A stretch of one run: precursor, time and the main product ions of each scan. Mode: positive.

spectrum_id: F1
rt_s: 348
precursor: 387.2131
peaks:
  105.0730: 53
  107.0507: 43
  109.0989: 45
  117.0697: 43
  118.0277: 48
  121.0696: 50
  123.0827: 48
  123.1168: 48
  125.0565: 40
  135.0775: 41
  139.0405: 46
  143.1004: 100
  145.0985: 45
  149.0939: 49
  171.0617: 46
  185.0865: 40
  199.0036: 52
  203.1767: 66
  210.1524: 50
  214.0594: 53
  220.9715: 42
  226.1909: 42
  229.1036: 41
  230.1048: 45
  231.1293: 57
  231.1747: 41
  248.1293: 46
  262.1468: 45
  278.1756: 76
  289.1978: 47
  293.2170: 89
  328.2661: 40
  331.1281: 40
  337.1341: 43
  339.1872: 42
  349.1928: 46

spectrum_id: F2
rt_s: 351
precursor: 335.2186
peaks:
  91.0545: 16
  95.0918: 18
  98.9760: 100
  105.0674: 59
  107.0467: 19
  113.0567: 16
  121.1020: 34
  125.0589: 17
  133.1023: 18
  137.0608: 50
  140.0016: 38
  143.0881: 20
  145.1008: 20
  147.1120: 31
  148.0235: 17
  153.0706: 19
  157.0988: 21
  158.9968: 17
  159.0811: 25
  159.1147: 27
  161.1019: 17
  163.0779: 31
  173.0930: 24
  174.0740: 18
  175.0735: 27
  177.0930: 32
  178.0966: 24
  178.1380: 18
  189.0916: 22
  203.0302: 17
  232.1837: 17
  233.0852: 17
  243.1025: 18
  259.0532: 16
  283.1382: 19
  327.1599: 25

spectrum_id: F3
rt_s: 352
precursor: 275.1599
peaks:
  91.0564: 21
  93.0689: 16
  98.9801: 18
  99.9834: 18
  103.0552: 18
  105.0674: 16
  106.0709: 15
  107.0817: 19
  110.0113: 38
  112.9918: 53
  113.0101: 18
  116.0621: 26
  119.0197: 23
  121.1026: 15
  129.0674: 33
  131.0040: 100
  137.1394: 15
  140.9850: 51
  143.0854: 15
  145.1041: 19
  148.1131: 14
  149.0125: 78
  152.9859: 20
  159.1148: 18
  161.0132: 16
  162.0122: 15
  167.0235: 16
  173.0589: 16
  173.1323: 17
  175.0491: 16
  180.0423: 15
  189.1293: 22
  191.0170: 15
  201.0896: 18
  205.0458: 16
  222.2012: 16

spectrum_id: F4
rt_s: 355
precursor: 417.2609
peaks:
  107.1001: 16
  115.9826: 14
  123.1190: 15
  131.0875: 12
  151.0067: 12
  165.0149: 11
  165.0916: 12
  197.1354: 11
  198.0250: 11
  201.0893: 13
  209.0402: 16
  215.0476: 12
  231.0355: 12
  243.1139: 12
  253.0628: 11
  259.1682: 11
  265.1585: 15
  283.1010: 17
  293.1745: 11
  298.0229: 11
  307.2180: 13
  313.1590: 11
  313.2119: 12
  315.1575: 11
  339.1633: 11
  340.1555: 13
  343.1978: 11
  344.2383: 12
  356.1894: 11
  357.1746: 38
  391.1418: 13
  399.2430: 17
  399.2653: 16
  401.2549: 15
  415.2404: 14
  417.2625: 100

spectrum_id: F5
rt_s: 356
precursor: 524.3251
peaks:
  97.0637: 21
  113.0596: 29
  121.1023: 23
  123.9372: 20
  137.0608: 46
  147.1117: 24
  151.0701: 21
  163.0749: 25
  165.0888: 23
  181.1062: 21
  189.1677: 41
  195.0979: 22
  199.1044: 27
  199.1466: 21
  201.0863: 33
  265.0023: 34
  283.2046: 21
  301.2211: 44
  310.1512: 23
  317.1652: 22
  318.1087: 21
  323.1563: 23
  349.6760: 21
  356.2340: 21
  357.1708: 54
  358.1717: 34
  359.2148: 43
  361.2322: 22
  373.1580: 23
  375.1822: 100
  376.1864: 32
  377.2432: 23
  393.1939: 27
  507.2770: 25
  509.3250: 54
  524.3234: 31

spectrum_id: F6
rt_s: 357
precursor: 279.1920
peaks:
  93.0706: 20
  103.0528: 16
  105.0719: 13
  109.1049: 18
  113.0373: 9
  117.0695: 12
  119.0024: 16
  119.0848: 15
  121.0979: 13
  129.0672: 15
  131.0829: 12
  133.0656: 12
  133.1001: 33
  134.1076: 11
  135.1166: 12
  137.0603: 100
  144.0048: 19
  145.1006: 15
  147.1358: 15
  151.0700: 19
  153.1268: 16
  159.0415: 14
  159.1143: 20
  161.0936: 13
  171.0354: 13
  171.1135: 10
  172.9564: 16
  177.0423: 18
  177.9782: 5
  179.0844: 15
  189.1288: 16
  196.0552: 13
  202.8993: 17
  237.0757: 12

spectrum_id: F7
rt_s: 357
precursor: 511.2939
peaks:
  107.0841: 9
  145.1022: 9
  147.1163: 10
  161.1314: 8
  162.1359: 7
  173.1330: 11
  177.1604: 8
  187.1481: 14
  189.0897: 18
  189.1584: 8
  191.0999: 8
  201.1622: 13
  203.1058: 8
  205.1242: 7
  213.1225: 7
  219.1021: 14
  219.1725: 13
  231.0993: 38
  231.1336: 8
  232.1043: 14
  245.1158: 26
  245.1517: 7
  247.1392: 11
  257.1480: 8
  271.1295: 7
  280.1759: 9
  287.2006: 7
  297.1463: 7
  311.1662: 9
  343.2216: 11
  345.2372: 15
  427.2717: 7
  428.2918: 10
  495.3458: 8
  509.3116: 10
  511.2889: 100

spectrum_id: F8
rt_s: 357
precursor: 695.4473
peaks:
  164.0778: 5
  203.1091: 5
  204.1144: 5
  264.1254: 5
  288.9301: 6
  300.1665: 4
  327.2135: 5
  335.1559: 5
  341.1678: 7
  341.2058: 6
  342.1989: 5
  349.1975: 7
  355.2805: 4
  357.2013: 20
  358.0091: 5
  358.8493: 4
  359.2184: 100
  360.2229: 25
  361.2319: 8
  368.1567: 6
  382.2081: 5
  383.1531: 5
  406.3694: 5
  415.3489: 5
  423.1114: 6
  441.2675: 6
  443.1945: 5
  448.7632: 8
  547.2043: 6
  548.3216: 6
  551.7762: 5
  553.2778: 5
  555.0628: 5
  571.6375: 4
  582.6914: 5
  626.3608: 6

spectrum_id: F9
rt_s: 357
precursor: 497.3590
peaks:
  141.0965: 12
  156.0391: 17
  157.0974: 17
  163.1512: 25
  173.0705: 15
  184.0731: 34
  185.0457: 23
  185.1323: 13
  192.1017: 13
  193.0158: 14
  209.0399: 15
  211.2035: 14
  219.0465: 12
  227.1164: 20
  237.0849: 12
  245.1036: 15
  257.0576: 12
  281.1785: 22
  289.1364: 14
  302.1804: 12
  309.1461: 18
  315.1875: 14
  329.2446: 100
  330.2469: 47
  369.1235: 12
  377.2044: 14
  382.2154: 12
  406.0966: 13
  413.1696: 13
  413.3235: 14
  459.1474: 15
  479.3393: 23
  494.3302: 13
  495.2067: 13
  495.3459: 20
  497.3608: 92

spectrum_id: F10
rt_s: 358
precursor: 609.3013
peaks:
  163.0774: 59
  184.0777: 51
  186.0975: 45
  188.1093: 36
  200.1053: 40
  207.1051: 43
  211.1630: 45
  235.1431: 45
  239.1763: 34
  242.1711: 33
  299.1953: 41
  301.1917: 33
  310.1722: 38
  325.2258: 39
  334.1693: 37
  349.1909: 37
  350.1959: 39
  351.1811: 33
  393.0131: 34
  409.2631: 38
  450.2700: 32
  462.2144: 37
  467.2770: 41
  471.1525: 33
  483.2382: 38
  507.2723: 32
  508.2775: 32
  519.1747: 32
  530.0690: 33
  533.1710: 36
  543.2683: 37
  549.2789: 100
  551.3000: 100
  552.3059: 45
  567.2913: 60
  569.2798: 34

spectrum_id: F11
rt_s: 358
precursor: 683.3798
peaks:
  87.0117: 24
  104.1081: 22
  109.1029: 36
  109.1320: 22
  121.1027: 30
  123.1175: 25
  147.1130: 38
  149.1337: 25
  150.1420: 21
  163.0622: 22
  175.1447: 48
  185.1311: 40
  191.1805: 38
  193.1607: 49
  224.1032: 22
  225.1611: 22
  229.1923: 21
  231.2129: 33
  233.1818: 21
  247.2158: 22
  283.2423: 25
  302.2669: 22
  338.2621: 29
  349.1982: 80
  350.2057: 29
  352.1962: 22
  359.2161: 48
  382.2169: 21
  396.2208: 28
  405.3495: 100
  406.3571: 39
  423.3628: 75
  441.3641: 44
  445.4388: 26
  491.2763: 23
  621.3105: 23

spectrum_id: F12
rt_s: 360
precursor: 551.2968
peaks:
  122.0282: 14
  133.1184: 12
  135.0010: 12
  140.0771: 22
  143.1035: 13
  176.9893: 12
  184.0723: 11
  203.1403: 12
  205.0566: 12
  244.0796: 12
  251.0876: 14
  253.0751: 17
  262.9203: 12
  269.0351: 15
  301.0674: 12
  302.1527: 12
  311.2562: 12
  312.1311: 14
  346.1198: 13
  349.1143: 12
  349.1713: 12
  360.1927: 13
  364.2189: 13
  371.1758: 14
  375.1972: 11
  391.0626: 12
  433.2708: 14
  463.3061: 12
  477.3067: 16
  485.1563: 15
  491.2778: 16
  501.2213: 12
  513.2964: 12
  517.2674: 14
  549.3480: 16
  551.2958: 100

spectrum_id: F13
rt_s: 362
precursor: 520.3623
peaks:
  100.1126: 8
  104.1104: 7
  105.0729: 13
  107.9682: 6
  137.1322: 6
  139.0804: 7
  155.0118: 7
  159.0819: 9
  163.1107: 6
  175.1068: 7
  184.0739: 16
  189.1810: 6
  202.1406: 8
  208.9971: 9
  212.1594: 7
  214.2312: 7
  218.1405: 6
  219.1411: 6
  224.9893: 6
  236.1519: 16
  241.1598: 6
  254.1689: 7
  266.9894: 7
  274.0234: 7
  277.1389: 6
  285.1037: 6
  297.1407: 6
  309.0101: 6
  319.0099: 7
  323.0764: 6
  337.1816: 7
  343.2015: 7
  347.1801: 6
  452.9558: 7
  518.2236: 6
  520.3640: 100

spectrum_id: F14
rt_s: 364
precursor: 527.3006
peaks:
  95.0898: 11
  109.1010: 9
  133.1029: 13
  137.0596: 40
  145.1056: 10
  147.1152: 15
  150.0670: 9
  151.0776: 11
  163.0736: 12
  163.1114: 8
  168.0780: 100
  175.0753: 11
  177.0849: 13
  189.0866: 12
  197.1242: 11
  215.0417: 9
  215.1468: 9
  225.1355: 9
  228.1045: 11
  229.1209: 11
  231.1020: 8
  241.1254: 16
  242.1229: 9
  243.1355: 19
  244.1406: 11
  255.1377: 23
  257.1548: 24
  269.1519: 13
  271.2056: 11
  293.1576: 13
  327.1988: 14
  481.2328: 10
  502.1982: 8
  510.3287: 11
  524.3212: 8
  525.3250: 9

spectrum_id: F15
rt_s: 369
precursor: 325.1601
peaks:
  98.9756: 44
  107.0849: 23
  117.0699: 16
  135.1183: 17
  136.1195: 16
  137.0587: 24
  140.0010: 37
  149.1516: 17
  156.0346: 16
  163.0831: 17
  175.0700: 21
  177.1011: 16
  189.0901: 41
  191.0721: 16
  203.1155: 26
  205.1200: 21
  219.1031: 19
  220.1177: 18
  221.1553: 17
  224.1102: 35
  226.0806: 18
  231.1010: 39
  233.0732: 25
  233.1140: 29
  236.1211: 17
  237.1188: 18
  242.1271: 47
  245.1207: 41
  254.1220: 100
  255.0448: 20
  255.1285: 18
  263.1278: 61
  265.1266: 16
  272.1223: 17
  282.1601: 16
  307.2307: 20

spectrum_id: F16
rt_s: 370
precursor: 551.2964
peaks:
  95.0433: 6
  177.0267: 7
  184.0662: 8
  185.0433: 6
  231.0992: 7
  233.0917: 19
  234.0523: 6
  235.1741: 7
  250.1146: 7
  254.1278: 8
  275.0425: 7
  285.1341: 8
  287.1955: 12
  289.1542: 100
  298.9860: 7
  299.2372: 6
  307.1711: 11
  311.1925: 6
  345.1696: 6
  360.6582: 8
  372.1664: 6
  386.7697: 7
  389.2066: 6
  392.2235: 6
  432.2077: 6
  471.2987: 6
  480.6964: 7
  491.2766: 19
  492.2844: 7
  495.3607: 7
  498.2150: 7
  509.2837: 9
  510.2819: 11
  516.3364: 6
  533.1399: 6
  551.2958: 15

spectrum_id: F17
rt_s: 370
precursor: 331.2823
peaks:
  105.0710: 51
  109.1010: 18
  118.9202: 17
  119.0819: 31
  120.9689: 17
  121.0653: 23
  129.0678: 18
  131.0853: 19
  133.0636: 39
  136.9284: 24
  143.0856: 19
  147.1168: 25
  149.0931: 18
  151.1437: 21
  152.9868: 18
  153.0656: 21
  165.0661: 21
  170.9551: 22
  172.0393: 19
  177.0272: 100
  195.0385: 26
  196.0724: 22
  206.0471: 17
  211.1606: 25
  233.0882: 41
  234.0943: 18
  241.1384: 20
  244.1143: 18
  251.0535: 27
  252.0351: 19
  280.1056: 25
  287.1945: 22
  289.1492: 51
  301.1371: 19
  303.2695: 18
  307.1659: 20

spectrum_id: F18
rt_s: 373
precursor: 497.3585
peaks:
  103.9273: 8
  104.1083: 36
  105.1102: 8
  121.0999: 7
  129.0603: 7
  149.0999: 13
  162.0901: 7
  169.1017: 12
  173.1290: 7
  184.0733: 54
  191.1028: 13
  227.0291: 8
  227.1701: 7
  242.1956: 8
  284.1326: 7
  295.1432: 8
  313.2871: 8
  325.1105: 10
  328.2277: 14
  329.2430: 54
  330.2435: 17
  331.2430: 8
  355.2222: 13
  356.2184: 10
  357.2747: 8
  359.2372: 7
  369.0962: 7
  411.2844: 9
  413.1448: 7
  413.2967: 19
  414.3085: 14
  418.2819: 7
  452.2432: 7
  479.2123: 7
  495.3474: 34
  497.3593: 100

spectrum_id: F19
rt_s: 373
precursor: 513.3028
peaks:
  95.0884: 2
  119.0544: 2
  121.0999: 2
  155.1278: 2
  158.9660: 2
  159.1177: 2
  163.0733: 2
  163.1103: 2
  175.1037: 2
  179.1108: 2
  185.0436: 3
  215.1754: 2
  226.9512: 2
  243.1364: 2
  302.1384: 2
  321.1788: 2
  327.2300: 6
  339.2962: 2
  343.2319: 3
  345.1500: 2
  345.2381: 6
  361.2417: 3
  363.2113: 2
  363.2441: 2
  371.2136: 2
  371.2583: 2
  391.1841: 3
  425.2751: 2
  429.2997: 5
  430.2958: 3
  443.2986: 2
  501.2429: 2
  510.2742: 5
  511.2967: 3
  511.3376: 6
  513.3036: 100

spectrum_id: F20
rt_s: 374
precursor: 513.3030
peaks:
  93.0747: 4
  104.1083: 4
  123.0794: 4
  143.0824: 3
  149.0980: 3
  163.1465: 4
  173.1348: 3
  177.1221: 3
  178.0982: 3
  185.0488: 3
  195.0316: 5
  201.1601: 8
  204.1831: 4
  209.1325: 4
  219.0264: 4
  225.1089: 4
  244.1517: 4
  276.8775: 3
  327.2071: 3
  327.2374: 4
  345.2428: 12
  346.2489: 4
  351.2605: 3
  355.2401: 5
  361.2379: 5
  362.8803: 3
  371.2073: 3
  383.7113: 4
  411.2998: 3
  429.3072: 6
  449.3210: 4
  477.3252: 3
  497.3537: 5
  510.3729: 4
  511.3401: 18
  513.3049: 100

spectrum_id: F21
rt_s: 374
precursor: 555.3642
peaks:
  129.1444: 12
  168.0722: 11
  177.1142: 10
  184.0699: 34
  205.0457: 14
  209.0347: 10
  244.0814: 17
  265.1361: 11
  275.1537: 15
  287.1440: 11
  289.1572: 26
  291.1948: 19
  318.1519: 10
  329.2472: 10
  345.2548: 11
  356.9789: 11
  357.1484: 23
  360.6885: 12
  364.2008: 12
  373.2270: 13
  384.2612: 14
  387.2515: 37
  415.2401: 19
  467.2308: 11
  471.3107: 14
  476.3126: 12
  477.3276: 12
  491.2741: 13
  495.3473: 24
  508.2291: 11
  516.3239: 14
  523.3106: 12
  552.3446: 12
  552.3927: 13
  553.3774: 17
  555.3669: 100

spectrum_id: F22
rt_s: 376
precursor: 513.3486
peaks:
  104.1126: 3
  105.0773: 3
  107.0860: 3
  114.1280: 4
  121.1028: 5
  124.9880: 4
  133.1011: 4
  137.0581: 6
  146.1027: 3
  151.0732: 3
  151.1099: 3
  187.1467: 6
  199.1081: 4
  203.1040: 7
  205.1243: 5
  205.1520: 3
  232.1205: 3
  236.1478: 4
  266.2234: 3
  329.2400: 3
  337.1754: 4
  343.2299: 5
  345.1742: 3
  345.2438: 32
  346.1280: 3
  346.2472: 11
  347.2538: 5
  355.2241: 6
  372.0369: 4
  373.2380: 8
  429.2976: 12
  429.8319: 4
  430.3108: 4
  495.3443: 5
  511.3412: 15
  513.3550: 100

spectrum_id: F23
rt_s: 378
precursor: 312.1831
peaks:
  95.0179: 62
  98.9828: 100
  121.1021: 73
  123.0792: 57
  125.0955: 62
  129.0695: 73
  132.0941: 73
  136.9902: 61
  139.0709: 63
  141.0706: 71
  145.0991: 72
  147.1179: 67
  149.0953: 61
  151.0652: 63
  155.0563: 80
  157.8867: 65
  159.0140: 61
  160.0938: 63
  161.1341: 68
  163.1487: 65
  171.0110: 68
  173.1293: 59
  181.0152: 65
  181.1170: 57
  182.0154: 58
  196.9006: 59
  209.0918: 58
  210.1233: 70
  211.1487: 57
  212.1604: 89
  219.0849: 59
  231.0686: 58
  233.1485: 72
  250.1174: 67
  280.1151: 62
  310.1934: 62

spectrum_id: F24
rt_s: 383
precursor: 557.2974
peaks:
  95.0858: 5
  96.0859: 2
  109.1004: 5
  111.1180: 3
  123.1177: 8
  127.1474: 3
  137.1310: 5
  141.1632: 2
  143.1432: 2
  184.0784: 3
  190.9955: 5
  194.9895: 2
  221.2217: 2
  222.2304: 3
  239.2354: 45
  240.2401: 9
  249.1416: 3
  251.1244: 3
  257.2427: 6
  258.2480: 5
  290.1358: 2
  290.2206: 2
  313.2726: 57
  313.3264: 3
  314.2752: 18
  329.2458: 4
  331.2818: 5
  491.2621: 4
  491.2875: 4
  495.3423: 10
  496.3457: 3
  497.3546: 3
  513.2615: 3
  514.2576: 4
  539.3035: 2
  555.3643: 100

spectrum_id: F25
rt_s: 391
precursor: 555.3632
peaks:
  97.9501: 6
  124.9854: 5
  129.0562: 5
  143.1156: 7
  150.0033: 6
  168.0796: 6
  173.0928: 7
  215.1440: 5
  226.9459: 6
  233.0668: 6
  234.0705: 5
  238.1499: 5
  264.1014: 11
  291.2083: 5
  295.6743: 6
  313.2806: 5
  329.2513: 6
  336.1264: 6
  384.9674: 5
  403.2509: 7
  423.2841: 7
  439.4117: 5
  449.1520: 9
  467.2623: 8
  493.3307: 17
  494.3295: 7
  495.3452: 19
  507.2104: 6
  509.2610: 14
  510.2587: 11
  510.3438: 6
  515.2968: 6
  525.3018: 6
  527.2684: 6
  553.3482: 77
  555.3646: 100

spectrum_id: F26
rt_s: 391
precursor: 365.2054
peaks:
  95.0859: 29
  103.0530: 39
  117.0719: 36
  118.0666: 40
  127.1102: 27
  129.0652: 29
  134.1032: 28
  147.0709: 27
  152.0798: 32
  155.0713: 30
  165.0865: 38
  166.1289: 35
  173.0274: 34
  179.1087: 43
  181.1226: 31
  183.0695: 28
  185.1272: 29
  187.0248: 28
  187.1391: 36
  188.0305: 32
  197.0601: 30
  199.1132: 31
  210.1351: 29
  239.1029: 33
  249.1775: 32
  258.0898: 34
  263.1952: 38
  266.1317: 37
  278.1039: 29
  281.1089: 36
  307.1100: 36
  309.1992: 32
  313.2191: 30
  333.6790: 27
  347.2543: 100
  348.2577: 56

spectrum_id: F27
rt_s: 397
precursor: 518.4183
peaks:
  95.0957: 14
  105.0689: 22
  109.1011: 14
  119.0853: 14
  121.1011: 24
  124.1193: 14
  125.0601: 13
  149.1005: 15
  161.0940: 14
  173.0773: 13
  175.1228: 15
  179.9595: 12
  185.1328: 13
  186.0465: 13
  189.1622: 22
  203.1808: 13
  206.1558: 13
  249.9228: 12
  251.1230: 13
  296.0682: 13
  299.0928: 12
  300.1021: 14
  315.1347: 19
  325.1010: 14
  327.2288: 13
  348.1676: 13
  354.2747: 17
  369.6676: 16
  373.1848: 15
  389.2708: 13
  404.2390: 12
  410.1867: 14
  459.2896: 18
  478.2389: 13
  515.3182: 91
  516.3253: 100

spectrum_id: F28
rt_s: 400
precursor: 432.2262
peaks:
  96.0882: 4
  99.0465: 4
  121.0611: 3
  147.0844: 5
  149.1323: 4
  169.1078: 4
  171.1239: 4
  192.0583: 4
  195.0125: 3
  202.9909: 4
  205.0432: 4
  207.1088: 3
  211.1205: 4
  211.1610: 3
  215.0891: 4
  221.0519: 4
  227.0184: 4
  264.1976: 4
  275.7102: 4
  277.1164: 5
  278.1145: 4
  286.1168: 4
  306.1906: 4
  329.2593: 5
  341.1758: 3
  351.1266: 4
  359.2204: 4
  360.1640: 4
  363.1937: 8
  363.2336: 6
  365.2115: 4
  396.2529: 7
  397.3191: 4
  403.2063: 3
  429.3207: 6
  432.2288: 100

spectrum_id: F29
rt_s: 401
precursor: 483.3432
peaks:
  135.1125: 15
  151.1440: 15
  161.0209: 21
  167.0796: 14
  184.0757: 14
  194.9290: 14
  209.0780: 18
  214.1122: 13
  219.1120: 21
  233.0489: 13
  238.7618: 14
  239.1802: 15
  245.1480: 15
  247.1432: 21
  247.1691: 15
  256.1404: 16
  271.0605: 14
  277.1726: 16
  285.2185: 15
  295.0728: 14
  324.6708: 17
  333.9704: 13
  348.2013: 19
  353.1243: 21
  361.2052: 14
  373.1697: 16
  376.2401: 18
  402.1772: 16
  417.0921: 14
  427.2452: 13
  434.2588: 15
  442.2622: 14
  449.1527: 14
  475.0934: 15
  481.3166: 21
  483.3403: 100

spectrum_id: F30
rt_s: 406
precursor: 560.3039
peaks:
  91.0595: 4
  117.0700: 6
  129.0697: 7
  133.1018: 4
  141.0719: 10
  143.0850: 6
  155.0846: 10
  157.0967: 5
  169.0999: 13
  175.1086: 4
  181.0985: 5
  183.1168: 16
  195.1134: 4
  197.1305: 5
  211.1453: 16
  212.1475: 5
  225.1628: 5
  235.1488: 9
  253.1542: 9
  267.0714: 4
  271.1720: 16
  272.1719: 5
  289.1550: 10
  291.1351: 44
  292.1366: 5
  293.1524: 22
  294.1556: 6
  309.1159: 100
  310.1205: 24
  311.1168: 6
  325.1174: 4
  327.1268: 54
  328.1314: 11
  329.1374: 5
  345.1399: 8
  346.1744: 4

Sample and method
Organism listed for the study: Scleractinia
Mass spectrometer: maXis
Preparation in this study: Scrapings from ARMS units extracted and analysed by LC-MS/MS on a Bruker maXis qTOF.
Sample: method: maXis qTOF LC-MS; setting: coral reef with pH gradient, Papua New Guinea; material: ARMS unit scrapings
Title: Papua New Guinea pH gradient ARMS
